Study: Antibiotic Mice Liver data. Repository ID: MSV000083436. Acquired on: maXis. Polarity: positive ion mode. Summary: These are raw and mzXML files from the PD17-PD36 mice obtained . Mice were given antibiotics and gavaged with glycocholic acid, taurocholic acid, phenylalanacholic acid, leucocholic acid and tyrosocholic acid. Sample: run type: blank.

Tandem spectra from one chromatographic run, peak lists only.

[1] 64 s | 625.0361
393.967 (47)  475.993 (37)  477.988 (75)  540.006 (165)  558.017 (46)  622.028 (999)  623.032 (272)

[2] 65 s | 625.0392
393.970 (36)  415.973 (33)  455.990 (41)  475.994 (35)  477.989 (68)  540.006 (128)  541.007 (30)  558.016 (46)  622.029 (999)  623.031 (263)

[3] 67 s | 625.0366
393.970 (37)  455.988 (31)  475.995 (38)  477.987 (68)  540.006 (136)  558.016 (43)  622.029 (999)  623.032 (241)

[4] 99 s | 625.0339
455.987 (39)  477.990 (67)  540.005 (152)  558.019 (47)  622.029 (999)  623.032 (229)

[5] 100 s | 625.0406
393.972 (44)  455.988 (31)  475.995 (39)  477.989 (53)  540.005 (167)  541.010 (37)  558.016 (46)  622.029 (999)  623.032 (273)

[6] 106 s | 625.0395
413.976 (31)  455.986 (35)  475.991 (33)  477.990 (67)  540.005 (160)  558.019 (61)  622.029 (999)  623.032 (241)

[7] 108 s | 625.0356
393.969 (37)  413.977 (30)  475.992 (34)  477.990 (75)  540.008 (169)  541.011 (36)  558.011 (41)  622.028 (999)  623.031 (253)

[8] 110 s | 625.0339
455.988 (34)  475.992 (38)  477.987 (64)  540.006 (162)  558.017 (56)  622.029 (999)  623.031 (233)

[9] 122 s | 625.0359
393.967 (31)  475.995 (32)  477.990 (56)  540.007 (129)  558.014 (39)  622.029 (999)  623.031 (265)

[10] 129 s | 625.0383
477.987 (52)  540.006 (146)  558.015 (34)  622.029 (999)  623.032 (263)

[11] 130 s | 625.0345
393.972 (34)  415.970 (35)  455.985 (40)  475.993 (40)  477.987 (72)  540.006 (157)  541.010 (30)  558.018 (61)  622.029 (999)  623.031 (231)

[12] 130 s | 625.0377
393.971 (50)  413.978 (38)  415.972 (32)  455.988 (34)  475.992 (35)  477.989 (82)  540.005 (177)  541.010 (35)  558.017 (65)  622.028 (999)  623.031 (230)

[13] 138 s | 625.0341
393.970 (44)  455.987 (36)  475.995 (41)  477.989 (63)  540.007 (152)  558.019 (57)  622.029 (999)  623.032 (220)

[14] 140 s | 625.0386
393.966 (32)  455.986 (33)  475.990 (35)  477.988 (65)  540.004 (145)  558.015 (52)  622.029 (999)  623.032 (243)

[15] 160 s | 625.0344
393.970 (33)  477.991 (50)  540.005 (147)  558.017 (52)  622.029 (999)  623.034 (211)

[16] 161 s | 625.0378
393.969 (42)  455.987 (39)  475.998 (33)  477.989 (62)  540.006 (155)  558.017 (46)  622.030 (999)  623.031 (249)

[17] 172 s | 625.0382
393.969 (35)  475.995 (35)  477.992 (63)  540.006 (141)  558.014 (41)  622.028 (999)  623.032 (270)

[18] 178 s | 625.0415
393.969 (39)  415.976 (33)  455.988 (44)  475.991 (39)  477.989 (61)  540.006 (149)  558.017 (42)  622.029 (999)  623.033 (249)

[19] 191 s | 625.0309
393.971 (33)  475.993 (37)  477.991 (62)  540.006 (139)  558.016 (34)  622.028 (999)  623.030 (217)

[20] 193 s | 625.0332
393.969 (46)  477.989 (51)  540.008 (131)  558.018 (49)  622.030 (999)  623.033 (218)

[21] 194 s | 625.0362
393.970 (33)  475.992 (37)  477.989 (47)  540.009 (126)  558.017 (44)  622.030 (999)  623.031 (250)

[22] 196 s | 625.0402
393.971 (39)  455.984 (34)  475.990 (33)  477.992 (49)  540.004 (141)  558.016 (38)  622.027 (999)  623.032 (251)

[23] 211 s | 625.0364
393.970 (39)  475.992 (40)  477.988 (44)  540.004 (156)  541.010 (30)  558.017 (42)  622.029 (999)  623.033 (251)

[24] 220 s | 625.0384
393.967 (52)  455.988 (31)  475.994 (40)  477.993 (53)  540.007 (152)  558.011 (45)  622.029 (999)  623.031 (241)

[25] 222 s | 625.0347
475.991 (33)  477.991 (56)  540.006 (131)  558.017 (43)  622.029 (999)  623.033 (260)

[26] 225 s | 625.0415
477.991 (59)  540.005 (139)  558.017 (38)  622.029 (999)  623.032 (249)

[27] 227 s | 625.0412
393.971 (32)  477.989 (69)  540.005 (125)  558.020 (40)  622.028 (999)  623.031 (230)

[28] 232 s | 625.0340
393.970 (34)  477.990 (49)  540.005 (119)  558.014 (44)  622.029 (999)  623.033 (217)

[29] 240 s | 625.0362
393.973 (37)  477.989 (54)  540.008 (140)  541.012 (32)  558.016 (49)  622.028 (999)  623.033 (254)

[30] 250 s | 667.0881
189.070 (57)  392.763 (65)  540.009 (116)  558.021 (51)  621.946 (53)  622.033 (999)  622.961 (59)  623.038 (147)

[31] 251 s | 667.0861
269.941 (45)  406.961 (57)  479.039 (48)  490.941 (45)  540.003 (164)  621.805 (51)  621.968 (72)  622.029 (999)  623.038 (150)

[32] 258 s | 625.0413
477.992 (71)  540.006 (162)  558.020 (54)  622.031 (999)  623.034 (227)

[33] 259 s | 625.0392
393.971 (37)  455.987 (33)  477.989 (64)  540.007 (145)  558.018 (60)  622.030 (999)  623.034 (274)

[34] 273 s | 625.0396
393.966 (41)  455.989 (35)  475.989 (36)  477.990 (60)  540.007 (149)  558.014 (45)  622.030 (999)  623.031 (232)

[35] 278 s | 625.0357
393.970 (36)  413.974 (32)  476.001 (35)  477.988 (70)  540.006 (160)  541.011 (32)  558.017 (42)  622.029 (999)  623.034 (267)

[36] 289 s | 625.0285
393.971 (33)  455.988 (31)  475.995 (32)  477.991 (47)  540.007 (146)  558.014 (34)  622.029 (999)  623.032 (225)

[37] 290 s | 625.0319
413.980 (31)  455.989 (31)  477.990 (67)  540.006 (143)  558.016 (46)  622.030 (999)  623.034 (242)

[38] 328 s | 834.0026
86.097 (161)  102.052 (94)  104.053 (131)  120.079 (389)  130.064 (130)  132.082 (70)  136.075 (999)  137.074 (107)  157.132 (74)  159.089 (531)  160.092 (109)  169.130 (92)  173.126 (277)  178.083 (74)  187.071 (90)  189.105 (76)  201.083 (103)  201.123 (83)  213.088 (103)  219.151 (70)  251.100 (102)  284.117 (80)  298.133 (92)  310.142 (83)  316.142 (70)  330.140 (100)  394.698 (74)  493.192 (75)

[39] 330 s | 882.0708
86.097 (113)  104.052 (97)  120.082 (159)  136.075 (999)  137.077 (117)  147.075 (111)  159.093 (607)  173.129 (138)  187.074 (81)  201.093 (88)  215.102 (98)  235.104 (136)  241.086 (86)  243.110 (194)  247.147 (124)  261.223 (88)  298.141 (104)  310.136 (187)  311.151 (81)  312.120 (113)  316.122 (97)  330.129 (84)  331.121 (98)  334.138 (137)  374.172 (82)  529.278 (93)  568.294 (84)  706.380 (100)

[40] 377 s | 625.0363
477.987 (47)  540.007 (159)  558.014 (58)  622.029 (999)  623.032 (307)

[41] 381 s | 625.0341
415.975 (41)  477.994 (57)  540.007 (125)  558.012 (33)  622.030 (999)  623.032 (206)

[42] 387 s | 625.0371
393.969 (38)  455.990 (41)  475.997 (52)  477.987 (63)  540.008 (178)  541.010 (36)  558.019 (69)  622.030 (999)  623.033 (249)

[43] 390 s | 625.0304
393.970 (45)  455.987 (38)  475.994 (37)  477.989 (69)  540.008 (149)  558.016 (58)  622.030 (999)  623.032 (232)

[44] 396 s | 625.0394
393.969 (42)  415.971 (33)  455.992 (46)  475.990 (47)  477.989 (65)  540.006 (173)  541.008 (45)  558.015 (59)  622.028 (999)  623.032 (271)

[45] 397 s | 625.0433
393.969 (42)  413.975 (30)  415.972 (30)  455.984 (41)  475.994 (35)  477.987 (65)  540.007 (158)  541.010 (33)  558.008 (46)  622.030 (999)  623.030 (247)

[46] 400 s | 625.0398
393.973 (35)  455.992 (34)  477.987 (74)  540.006 (154)  558.016 (56)  622.029 (999)  623.032 (240)

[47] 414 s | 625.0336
393.971 (48)  413.976 (35)  455.986 (43)  477.985 (67)  540.006 (132)  558.011 (36)  622.029 (999)  623.032 (207)

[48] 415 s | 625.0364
393.971 (50)  455.986 (38)  475.991 (47)  477.990 (78)  540.009 (147)  541.009 (32)  558.016 (44)  622.029 (999)  623.034 (223)

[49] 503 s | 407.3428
81.068 (40)  184.047 (132)  184.073 (999)  185.078 (41)  188.920 (42)  264.268 (249)  265.268 (90)

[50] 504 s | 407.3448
86.099 (124)  124.998 (110)  132.987 (51)  162.905 (55)  174.991 (52)  184.072 (999)  185.083 (64)  256.957 (46)  259.897 (74)  262.257 (76)  264.252 (228)  265.272 (111)  266.248 (61)  306.990 (46)

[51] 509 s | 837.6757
86.095 (75)  109.105 (63)  184.051 (131)  184.074 (999)  185.072 (162)  208.004 (60)  269.017 (57)  302.303 (67)  313.236 (64)  382.978 (55)  386.308 (53)  643.954 (68)  653.594 (81)  775.546 (60)  776.584 (78)
